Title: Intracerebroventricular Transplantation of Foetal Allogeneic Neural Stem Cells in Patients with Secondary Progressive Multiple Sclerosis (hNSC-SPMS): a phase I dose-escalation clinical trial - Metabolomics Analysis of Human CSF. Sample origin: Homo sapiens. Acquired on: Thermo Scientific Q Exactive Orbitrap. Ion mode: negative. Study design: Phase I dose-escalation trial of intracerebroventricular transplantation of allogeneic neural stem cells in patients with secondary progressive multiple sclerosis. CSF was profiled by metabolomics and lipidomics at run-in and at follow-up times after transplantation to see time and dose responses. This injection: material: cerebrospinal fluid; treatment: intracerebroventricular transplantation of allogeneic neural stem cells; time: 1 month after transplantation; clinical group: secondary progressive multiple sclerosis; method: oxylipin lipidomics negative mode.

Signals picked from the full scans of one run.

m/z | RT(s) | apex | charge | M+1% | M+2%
657.047 | 335 | 9.3e4 | 1 | 56 | 43
311.202 | 335 | 2.5e4 | - | - | -
451.058 | 335 | 9.6e4 | - | - | -
523.062 | 335 | 9.3e4 | - | - | -
511.234 | 335 | 7.8e4 | 1 | 32 | -
463.234 | 335 | 6.1e4 | - | - | -
515.051 | 335 | 5.3e4 | - | - | -
171.102 | 335 | 5.0e4 | - | - | -
411.158 | 335 | 3.9e4 | - | - | -
729.087 | 335 | 3.7e4 | 1 | 42 | -
474.192 | 335 | 3.6e4 | - | - | -
222.679 | 335 | 3.1e4 | - | - | -
281.249 | 335 | 2.7e4 | - | - | -
625.130 | 335 | 2.2e4 | - | - | -
537.114 | 336 | 3.0e5 | 1 | 42 | -
375.024 | 336 | 2.5e5 | 1 | 25 | 18
509.010 | 336 | 1.2e5 | 1 | 39 | 30
407.265 | 336 | 8.5e4 | - | - | -
269.212 | 336 | 7.9e4 | - | - | -
421.030 | 336 | 7.3e4 | - | - | -
429.195 | 336 | 6.4e4 | 1 | 39 | -
302.985 | 336 | 6.1e4 | - | - | -
583.119 | 336 | 5.6e4 | - | - | -
575.088 | 336 | 4.9e4 | - | - | -
284.268 | 336 | 4.3e4 | - | - | -
345.032 | 336 | 4.0e4 | - | - | -
475.160 | 336 | 3.9e4 | - | - | -
383.102 | 336 | 3.5e4 | - | - | -
160.892 | 336 | 3.2e4 | - | - | -
668.536 | 336 | 3.0e4 | - | - | -
628.147 | 336 | 2.9e4 | - | - | -
397.236 | 336 | 2.9e4 | - | - | -
473.282 | 336 | 2.8e5 | - | - | -
139.006 | 336 | 1.0e5 | - | - | -
470.198 | 336 | 6.6e4 | - | - | -
519.103 | 336 | 6.3e4 | 1 | 42 | -
418.959 | 336 | 3.7e4 | - | - | -
540.112 | 336 | 3.3e4 | - | - | -
469.161 | 336 | 2.9e4 | - | - | -
573.091 | 336 | 8.5e4 | - | - | -
326.188 | 336 | 7.9e4 | - | - | -
100.932 | 337 | 3.0e5 | - | - | -
283.264 | 337 | 2.7e5 | - | - | -
253.217 | 337 | 2.9e5 | - | - | -
112.984 | 337 | 2.7e5 | - | - | -
303.233 | 337 | 2.7e5 | - | - | -
549.131 | 337 | 1.7e5 | - | - | -
338.988 | 337 | 1.4e5 | - | - | -
567.160 | 337 | 9.8e4 | - | - | -
103.039 | 337 | 8.3e4 | - | - | -
241.217 | 337 | 8.0e4 | - | - | -
281.016 | 337 | 2.7e5 | - | - | -
208.976 | 337 | 2.2e5 | - | - | -
115.405 | 337 | 2.0e5 | - | - | -
460.845 | 337 | 1.8e5 | - | - | -
120.825 | 337 | 1.7e5 | - | - | -
301.006 | 337 | 1.0e5 | - | - | -
283.994 | 337 | 1.0e5 | - | - | -
120.959 | 337 | 8.9e4 | - | - | -
226.987 | 337 | 8.0e4 | - | - | -
120.942 | 337 | 6.9e4 | - | - | -
339.002 | 338 | 2.3e5 | - | - | -
431.123 | 338 | 2.3e5 | - | - | -
639.127 | 338 | 2.0e5 | 1 | 54 | -
393.070 | 338 | 1.7e5 | - | - | -
537.133 | 338 | 1.6e5 | - | - | -
355.034 | 338 | 1.2e5 | - | - | -
530.136 | 338 | 9.7e4 | - | - | -
107.024 | 338 | 4.7e4 | - | - | -
524.109 | 338 | 2.9e5 | 1 | 56 | 34
633.057 | 338 | 1.8e5 | - | - | -
635.055 | 338 | 1.7e5 | - | - | -
634.057 | 338 | 1.3e5 | - | - | -
643.085 | 338 | 1.1e5 | - | - | -
575.108 | 338 | 1.0e5 | - | - | -
375.059 | 338 | 8.6e4 | - | - | -
565.164 | 338 | 2.8e5 | 1 | 54 | -
653.090 | 338 | 1.7e5 | - | - | -
529.104 | 338 | 1.4e5 | - | - | -
375.043 | 338 | 1.1e5 | - | - | -
550.131 | 338 | 1.1e5 | - | - | -
495.048 | 339 | 1.0e5 | - | - | -
491.091 | 339 | 9.7e4 | - | - | -
450.043 | 339 | 8.9e4 | - | - | -
560.148 | 339 | 8.7e4 | - | - | -
129.054 | 339 | 7.3e4 | - | - | -
579.180 | 339 | 6.2e4 | - | - | -
449.044 | 339 | 1.5e5 | - | - | -
525.076 | 339 | 1.1e5 | - | - | -
570.087 | 339 | 7.0e4 | - | - | -
367.264 | 340 | 1.2e5 | - | - | -
537.078 | 340 | 1.0e5 | - | - | -
583.140 | 340 | 7.0e4 | - | - | -
725.087 | 340 | 2.7e5 | 1 | 53 | 70
509.010 | 340 | 1.7e5 | 1 | 44 | -
728.085 | 340 | 1.5e5 | 1 | 63 | -
603.056 | 340 | 1.0e5 | - | - | -
734.094 | 340 | 1.0e5 | - | - | -
422.190 | 340 | 3.9e4 | - | - | -
583.049 | 341 | 8.6e4 | - | - | -
583.027 | 341 | 8.0e4 | - | - | -
445.333 | 341 | 5.8e4 | - | - | -
433.103 | 341 | 3.0e5 | 1 | 32 | 19
300.043 | 341 | 3.0e5 | - | - | -
285.065 | 341 | 2.9e5 | - | - | -
315.057 | 341 | 2.8e5 | 1 | 21 | -
136.047 | 341 | 2.5e5 | - | - | -
167.019 | 341 | 2.1e5 | - | - | -
707.076 | 341 | 2.1e5 | 1 | 68 | 72
581.049 | 341 | 2.0e5 | - | - | -
223.376 | 341 | 1.9e5 | - | - | -
211.046 | 341 | 1.8e5 | - | - | -
672.148 | 341 | 1.7e5 | 1 | 56 | 49
656.913 | 341 | 1.4e5 | 1 | 60 | -
490.997 | 341 | 1.4e5 | - | - | -
582.050 | 341 | 1.3e5 | - | - | -
717.105 | 341 | 1.3e5 | - | - | -
460.093 | 341 | 1.2e5 | - | - | -
297.582 | 341 | 1.1e5 | - | - | -
222.678 | 341 | 1.1e5 | - | - | -
243.053 | 341 | 1.0e5 | - | - | -
169.034 | 341 | 9.5e4 | - | - | -
301.041 | 341 | 9.0e4 | - | - | -
378.276 | 341 | 8.4e4 | - | - | -
505.942 | 341 | 7.9e4 | - | - | -
227.022 | 341 | 7.8e4 | - | - | -
653.399 | 341 | 6.5e4 | - | - | -
713.202 | 341 | 6.3e4 | - | - | -
283.086 | 341 | 6.2e4 | - | - | -
361.080 | 341 | 5.9e4 | - | - | -
314.489 | 341 | 5.9e4 | - | - | -
464.155 | 341 | 5.4e4 | - | - | -
131.070 | 341 | 5.3e4 | - | - | -
207.087 | 341 | 5.2e4 | - | - | -
296.510 | 341 | 4.5e4 | - | - | -
118.961 | 341 | 4.2e4 | - | - | -
699.186 | 341 | 2.3e5 | 1 | 60 | 52
239.445 | 341 | 2.0e5 | - | - | -
241.039 | 341 | 1.0e5 | - | - | -
238.677 | 341 | 9.7e4 | - | - | -
210.066 | 341 | 9.5e4 | - | - | -
222.683 | 341 | 8.0e4 | - | - | -
150.988 | 341 | 7.1e4 | - | - | -
653.426 | 341 | 6.2e4 | - | - | -
265.148 | 341 | 4.6e4 | - | - | -
697.172 | 341 | 4.4e4 | - | - | -
499.364 | 342 | 9.5e4 | - | - | -
238.671 | 342 | 9.3e4 | - | - | -
133.068 | 342 | 8.4e4 | - | - | -
750.078 | 342 | 4.5e4 | - | - | -
745.117 | 342 | 1.2e5 | 1 | 67 | 54
162.893 | 342 | 3.3e4 | - | - | -
299.259 | 342 | 2.5e4 | - | - | -
511.234 | 343 | 2.3e4 | - | - | -
171.113 | 343 | 2.0e4 | - | - | -
150.066 | 343 | 1.4e5 | - | - | -
523.062 | 343 | 3.6e4 | - | - | -
544.153 | 343 | 2.4e4 | - | - | -
411.158 | 343 | 2.1e4 | - | - | -
491.359 | 343 | 2.1e4 | - | - | -
521.137 | 344 | 2.0e5 | 1 | 36 | 19
613.076 | 344 | 1.6e5 | 1 | 57 | 52
785.054 | 344 | 1.3e5 | 1 | 68 | 87
432.031 | 344 | 5.0e4 | - | - | -
739.104 | 344 | 3.0e4 | - | - | -
751.077 | 344 | 2.9e4 | - | - | -
795.148 | 344 | 1.7e5 | 1 | 78 | 79
152.046 | 344 | 2.2e4 | - | - | -
643.012 | 344 | 2.2e4 | - | - | -
659.027 | 344 | 2.2e5 | 1 | 56 | 44
669.121 | 345 | 1.2e5 | 1 | 63 | -
641.014 | 345 | 4.4e4 | - | - | -
771.116 | 345 | 8.7e4 | 1 | 69 | 56
598.080 | 345 | 7.8e4 | 1 | 54 | -
537.096 | 346 | 2.8e5 | - | - | -
423.009 | 346 | 2.2e5 | 1 | 28 | -
701.166 | 346 | 2.2e5 | 1 | 55 | 33
522.327 | 346 | 1.8e5 | 1 | 53 | -
347.011 | 346 | 1.6e5 | 1 | 23 | -
710.166 | 346 | 1.5e5 | 1 | 61 | 32
465.056 | 346 | 1.4e5 | 1 | 28 | 19
539.093 | 346 | 1.4e5 | 1 | 28 | 28
695.166 | 346 | 1.4e5 | - | - | -
519.853 | 346 | 1.3e5 | - | - | -
699.148 | 346 | 1.2e5 | 1 | 65 | -
589.070 | 346 | 1.1e5 | 1 | 45 | -
685.113 | 346 | 9.1e4 | - | - | -
739.192 | 346 | 7.4e4 | - | - | -
524.333 | 346 | 5.9e4 | - | - | -
682.150 | 346 | 5.9e4 | - | - | -
477.343 | 346 | 4.5e4 | - | - | -
680.154 | 346 | 4.3e4 | - | - | -
715.182 | 346 | 4.1e4 | - | - | -
232.924 | 346 | 4.0e4 | - | - | -
274.972 | 346 | 4.0e4 | - | - | -
216.124 | 346 | 3.5e4 | - | - | -
350.970 | 346 | 3.3e4 | - | - | -
716.182 | 346 | 3.0e4 | - | - | -
688.115 | 346 | 2.2e4 | - | - | -
519.835 | 346 | 1.5e5 | 1 | 49 | 34
